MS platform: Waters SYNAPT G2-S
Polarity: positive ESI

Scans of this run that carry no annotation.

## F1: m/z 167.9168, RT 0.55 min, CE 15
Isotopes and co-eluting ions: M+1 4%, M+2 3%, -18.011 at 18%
112.956; 100.0 | 93.043; 95.7 | 83.939; 100.0 | 70.943; 76.2

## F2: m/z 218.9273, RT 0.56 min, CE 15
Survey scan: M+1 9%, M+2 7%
204.076; 45.8 | 202.993; 35.6 | 202.076; 44.1 | 194.115; 100.0 | 178.937; 40.7 | 178.073; 38.5 | 168.938; 54.2 | 166.968; 62.7 | 165.069; 32.2 | 162.923; 42.4 | 159.992; 50.8 | 158.925; 32.2 | 152.062; 27.1 | 151.921; 96.6 | 144.087; 86.4 | 141.953; 37.3 | 141.924; 39.6 | 141.919; 57.0 | 136.081; 72.9 | 135.990; 72.9 | 133.912; 32.2 | 132.901; 100.0 | 130.900; 30.5 | 118.969; 40.7 | 115.940; 67.8 | 82.983; 62.7 | 81.045; 45.3 | 64.973; 72.9

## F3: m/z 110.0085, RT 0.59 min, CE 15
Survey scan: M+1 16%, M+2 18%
73.788; 100.0 | 65.164; 69.2 | 57.546; 64.1

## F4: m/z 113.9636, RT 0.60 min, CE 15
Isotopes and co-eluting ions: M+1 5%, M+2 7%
92.551; 74.8 | 80.889; 100.0 | 63.512; 37.5 | 63.491; 62.5

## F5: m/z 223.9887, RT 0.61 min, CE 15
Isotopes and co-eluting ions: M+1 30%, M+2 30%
217.922; 14.4 | 183.967; 17.8 | 183.960; 17.1 | 182.962; 13.6 | 180.058; 15.4 | 172.887; 17.5 | 167.920; 16.5 | 165.069; 17.9 | 158.937; 15.4 | 154.969; 20.1 | 149.906; 19.9 | 141.911; 15.8 | 140.914; 32.3 | 134.097; 13.3 | 132.906; 13.0 | 129.974; 16.5 | 110.961; 37.6 | 109.964; 45.6 | 109.959; 16.1 | 108.962; 100.0 | 98.979; 14.7 | 96.923; 13.3 | 84.979; 18.2 | 82.981; 27.0 | 82.963; 25.2 | 80.964; 14.7 | 66.971; 20.0 | 64.971; 20.5

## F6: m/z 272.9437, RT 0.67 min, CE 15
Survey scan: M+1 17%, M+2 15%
257.197; 30.9 | 252.100; 15.5 | 247.183; 20.4 | 201.103; 14.4 | 192.074; 40.2 | 188.108; 23.7 | 155.115; 27.8 | 121.968; 24.7 | 95.061; 27.8 | 92.980; 29.9 | 90.977; 100.0

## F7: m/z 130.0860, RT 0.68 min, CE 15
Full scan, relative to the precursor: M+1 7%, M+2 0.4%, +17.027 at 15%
85.081; 64.6 | 84.270; 100.0 | 84.081; 75.2

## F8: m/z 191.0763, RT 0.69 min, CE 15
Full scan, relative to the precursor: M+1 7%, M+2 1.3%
191.076; 100.0 | 166.098; 11.6 | 129.678; 25.4

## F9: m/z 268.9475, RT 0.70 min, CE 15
204.882; 8.3 | 203.087; 9.8 | 202.887; 100.0 | 202.882; 45.7 | 201.041; 9.9 | 200.133; 9.9 | 200.040; 11.4 | 186.912; 43.7 | 186.884; 7.3 | 173.894; 24.4 | 127.024; 8.8 | 106.011; 7.3

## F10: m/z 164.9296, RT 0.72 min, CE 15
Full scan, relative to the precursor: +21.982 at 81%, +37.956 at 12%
158.800; 52.9 | 155.994; 48.7 | 155.825; 73.9 | 155.810; 48.7 | 148.992; 63.9 | 142.063; 43.7 | 141.828; 51.3 | 138.010; 39.5 | 137.876; 39.5 | 130.899; 59.7 | 130.826; 56.3 | 129.074; 42.8 | 129.055; 72.3 | 128.884; 42.8 | 127.035; 41.2 | 116.157; 39.5 | 115.070; 61.3 | 107.890; 38.6 | 95.014; 68.9 | 93.012; 44.5 | 91.107; 78.2 | 81.018; 52.1 | 70.007; 47.1 | 65.975; 100.0 | 63.934; 58.0 | 57.017; 38.6 | 53.059; 44.5 | 51.039; 47.1

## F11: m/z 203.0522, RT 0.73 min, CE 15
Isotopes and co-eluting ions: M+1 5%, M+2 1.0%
203.053; 100.0 | 198.165; 9.0 | 186.912; 10.1 | 182.811; 6.4 | 179.904; 6.4 | 172.110; 10.4 | 167.824; 6.2 | 150.033; 4.5 | 147.992; 4.4 | 145.034; 9.2 | 144.845; 7.3 | 126.103; 8.1 | 66.890; 9.5

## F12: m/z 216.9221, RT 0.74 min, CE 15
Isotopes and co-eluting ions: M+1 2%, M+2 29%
205.392; 68.2 | 199.567; 100.0 | 177.059; 86.4 | 148.124; 100.0 | 132.053; 86.4

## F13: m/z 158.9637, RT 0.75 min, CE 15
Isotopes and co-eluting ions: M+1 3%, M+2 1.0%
130.158; 68.8 | 110.072; 70.6 | 103.036; 71.9 | 103.023; 43.8 | 100.081; 59.4 | 96.044; 100.0 | 85.028; 64.1 | 70.064; 48.7

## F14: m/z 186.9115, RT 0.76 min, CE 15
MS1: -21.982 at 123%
144.138; 88.6 | 138.056; 68.9 | 116.028; 55.2 | 94.895; 51.7 | 94.856; 55.2 | 84.079; 100.0

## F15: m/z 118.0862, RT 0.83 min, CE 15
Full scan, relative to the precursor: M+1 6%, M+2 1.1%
118.086; 100.0 | 103.365; 42.1

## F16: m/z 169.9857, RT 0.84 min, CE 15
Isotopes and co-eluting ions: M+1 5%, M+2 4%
131.930; 37.8 | 128.072; 100.0 | 114.056; 45.7 | 96.044; 61.4

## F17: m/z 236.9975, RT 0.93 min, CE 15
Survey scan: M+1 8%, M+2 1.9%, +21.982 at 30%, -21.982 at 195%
233.243; 42.0 | 210.885; 32.1 | 200.984; 24.7 | 197.117; 34.6 | 196.111; 22.2 | 194.094; 61.7 | 193.089; 48.1 | 180.949; 40.7 | 179.913; 44.4 | 176.856; 21.0 | 165.068; 37.0 | 158.934; 23.5 | 158.084; 40.7 | 156.904; 26.8 | 156.102; 42.0 | 155.909; 32.0 | 154.908; 50.3 | 151.900; 19.8 | 138.892; 100.0 | 136.900; 33.3 | 134.889; 21.0 | 132.988; 23.5 | 109.029; 58.0 | 96.939; 38.3 | 85.063; 24.7 | 84.937; 61.7 | 83.949; 26.6 | 81.970; 31.7

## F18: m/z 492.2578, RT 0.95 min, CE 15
449.175; 45.6 | 422.651; 57.4 | 398.135; 67.6 | 396.899; 38.2 | 380.157; 55.9 | 342.853; 58.8 | 340.069; 41.2 | 328.846; 42.7 | 327.876; 44.1 | 320.725; 77.9 | 313.090; 54.4 | 312.921; 61.8 | 312.881; 85.3 | 267.058; 45.6 | 252.052; 38.2 | 250.984; 41.2 | 245.921; 41.2 | 202.914; 51.5 | 196.922; 41.2 | 195.963; 58.8 | 186.911; 100.0 | 180.975; 60.3 | 180.905; 38.2 | 134.034; 42.7 | 124.936; 75.0 | 111.888; 36.0 | 101.879; 49.8 | 82.996; 64.7

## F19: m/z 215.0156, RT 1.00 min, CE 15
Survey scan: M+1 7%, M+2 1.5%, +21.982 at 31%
210.256; 28.9 | 173.869; 48.2 | 172.874; 27.7 | 170.984; 27.7 | 162.984; 57.8 | 162.832; 24.1 | 154.899; 28.9 | 144.005; 100.0 | 139.844; 48.2 | 138.948; 27.7 | 136.955; 51.8 | 136.928; 55.4 | 131.037; 28.9 | 128.988; 50.6 | 127.828; 24.1 | 126.995; 31.3 | 125.063; 27.7 | 118.923; 23.2 | 118.920; 50.0 | 111.960; 26.4 | 111.915; 20.5 | 110.974; 28.9 | 86.902; 36.1 | 84.985; 27.3 | 78.072; 65.0 | 70.958; 24.1 | 59.053; 33.7 | 57.011; 27.7

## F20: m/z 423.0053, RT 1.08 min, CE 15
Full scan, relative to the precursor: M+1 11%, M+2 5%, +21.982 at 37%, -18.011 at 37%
364.839; 4.7 | 327.037; 5.5 | 307.847; 9.7 | 233.032; 5.1 | 230.978; 8.3 | 223.934; 9.9 | 222.131; 6.5 | 212.969; 8.1 | 186.990; 28.1 | 171.984; 5.0 | 169.033; 6.8 | 168.982; 20.3 | 151.956; 4.9 | 150.969; 19.6 | 143.003; 10.9 | 141.040; 4.9 | 141.011; 5.5 | 126.970; 7.8 | 124.990; 100.0 | 122.974; 4.8 | 118.087; 6.2 | 115.008; 6.8 | 113.939; 7.7 | 110.063; 8.1 | 100.954; 6.8 | 98.976; 12.6 | 96.998; 6.0 | 78.984; 12.0

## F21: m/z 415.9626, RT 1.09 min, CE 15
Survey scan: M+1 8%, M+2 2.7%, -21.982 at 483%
328.323; 65.5 | 303.370; 34.5 | 299.786; 36.8 | 225.018; 36.8 | 223.940; 39.0 | 209.889; 35.6 | 196.886; 40.2 | 193.973; 34.5 | 189.975; 41.6 | 189.909; 40.2 | 183.910; 44.1 | 182.839; 34.5 | 181.929; 35.6 | 179.947; 100.0 | 177.966; 47.1 | 170.002; 47.1 | 163.834; 33.3 | 161.939; 42.5 | 157.899; 50.4 | 153.936; 84.0 | 151.952; 52.9 | 150.003; 46.0 | 144.979; 60.9 | 135.958; 67.8 | 133.904; 44.8 | 112.039; 57.5 | 109.064; 50.6 | 74.096; 40.2

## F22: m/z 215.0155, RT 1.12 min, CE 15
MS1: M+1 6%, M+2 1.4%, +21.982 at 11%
215.016; 20.8 | 207.181; 21.7 | 204.129; 23.3 | 193.170; 22.5 | 187.965; 16.3 | 187.938; 33.4 | 163.971; 20.1 | 159.079; 26.4 | 157.952; 20.1 | 156.898; 27.2 | 152.850; 17.9 | 146.905; 17.1 | 136.930; 100.0 | 135.894; 21.8 | 134.896; 23.3 | 131.039; 24.1 | 129.896; 31.1 | 124.957; 36.5 | 120.895; 19.4 | 118.920; 48.2 | 113.924; 40.4 | 110.966; 21.0 | 109.049; 22.5 | 101.110; 18.7 | 81.891; 36.5 | 80.884; 17.1 | 72.936; 24.9 | 59.948; 31.8

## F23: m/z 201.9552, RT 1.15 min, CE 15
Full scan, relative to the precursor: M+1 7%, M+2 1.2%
185.896; 36.4 | 180.887; 47.3 | 160.086; 36.4 | 144.885; 36.4 | 144.868; 52.3 | 140.955; 100.0 | 138.967; 36.4 | 128.047; 52.3 | 124.894; 79.5 | 112.954; 31.8 | 102.945; 36.8 | 102.941; 39.3 | 98.976; 34.1 | 84.933; 51.8 | 80.003; 100.0 | 72.936; 47.7

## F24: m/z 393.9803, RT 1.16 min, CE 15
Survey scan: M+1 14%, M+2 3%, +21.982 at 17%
309.886; 24.5 | 278.013; 22.2 | 263.043; 24.5 | 246.806; 35.3 | 219.968; 30.4 | 207.836; 25.3 | 204.904; 46.0 | 203.840; 26.0 | 188.833; 25.3 | 186.878; 26.8 | 173.967; 31.3 | 169.042; 33.0 | 155.943; 38.3 | 155.936; 25.0 | 149.963; 50.7 | 145.963; 100.0 | 138.966; 22.8 | 132.963; 23.4 | 129.970; 24.5 | 128.992; 33.7 | 125.071; 23.8 | 123.996; 49.8 | 113.977; 27.6 | 112.966; 23.0 | 111.961; 28.3 | 101.978; 45.8 | 83.965; 64.0 | 72.937; 21.5

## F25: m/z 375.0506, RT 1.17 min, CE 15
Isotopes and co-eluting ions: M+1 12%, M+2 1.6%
375.049; 20.8 | 360.057; 24.9 | 357.039; 33.1 | 334.851; 12.7 | 331.021; 17.2 | 315.753; 17.7 | 232.945; 18.1 | 230.835; 10.4 | 212.797; 12.7 | 207.952; 20.8 | 207.797; 13.1 | 199.907; 23.1 | 199.018; 100.0 | 196.899; 13.1 | 185.930; 12.2 | 185.092; 10.0 | 181.944; 16.3 | 181.054; 13.1 | 179.850; 31.7 | 167.969; 24.5 | 164.977; 21.7 | 139.125; 14.5 | 137.976; 9.5 | 128.894; 11.3 | 113.987; 10.4 | 101.976; 11.8 | 91.054; 27.6 | 90.901; 11.8

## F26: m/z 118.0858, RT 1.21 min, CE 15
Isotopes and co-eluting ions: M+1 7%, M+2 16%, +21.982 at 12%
118.086; 30.3 | 93.073; 48.5 | 76.752; 51.5 | 56.971; 100.0

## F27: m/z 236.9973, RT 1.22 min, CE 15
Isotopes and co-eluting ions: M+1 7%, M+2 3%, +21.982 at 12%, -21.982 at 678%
196.866; 17.7 | 195.076; 25.9 | 187.907; 21.2 | 177.918; 17.7 | 168.926; 100.0 | 167.915; 29.4 | 165.067; 50.6 | 156.893; 22.4 | 152.905; 28.1 | 151.924; 27.1 | 150.913; 23.5 | 149.908; 64.7 | 142.943; 34.1 | 137.891; 35.3 | 136.933; 23.2 | 136.892; 74.1 | 133.914; 24.8 | 133.908; 47.0 | 132.905; 64.1 | 132.900; 59.5 | 126.162; 25.9 | 120.960; 28.2 | 120.009; 29.4 | 110.032; 17.7 | 103.012; 27.1 | 99.981; 23.5 | 85.943; 34.1 | 74.097; 28.2

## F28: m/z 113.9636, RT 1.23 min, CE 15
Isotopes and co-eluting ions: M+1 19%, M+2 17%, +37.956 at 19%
110.659; 100.0

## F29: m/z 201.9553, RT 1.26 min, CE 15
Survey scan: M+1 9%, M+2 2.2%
181.790; 25.4 | 167.912; 24.3 | 166.020; 71.4 | 162.877; 20.0 | 144.866; 35.7 | 141.090; 35.7 | 138.949; 40.0 | 130.061; 60.0 | 129.903; 44.3 | 128.910; 20.0 | 124.991; 40.0 | 117.007; 100.0 | 111.959; 27.1 | 96.874; 27.1 | 93.949; 37.1 | 85.028; 44.1 | 82.937; 72.9 | 80.950; 55.7 | 67.055; 33.8

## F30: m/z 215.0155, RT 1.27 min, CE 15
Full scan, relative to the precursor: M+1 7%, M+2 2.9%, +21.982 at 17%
190.897; 26.0 | 186.008; 26.0 | 176.896; 30.9 | 173.994; 53.7 | 160.028; 22.8 | 156.981; 55.3 | 155.082; 42.3 | 154.904; 45.6 | 142.957; 61.9 | 138.887; 57.0 | 136.928; 38.7 | 136.895; 18.3 | 136.888; 45.9 | 133.914; 24.4 | 132.979; 26.0 | 118.924; 38.4 | 118.919; 100.0 | 115.051; 48.8 | 113.941; 30.9 | 111.980; 55.3 | 110.977; 45.3 | 99.958; 79.7 | 97.970; 24.4 | 97.934; 37.4
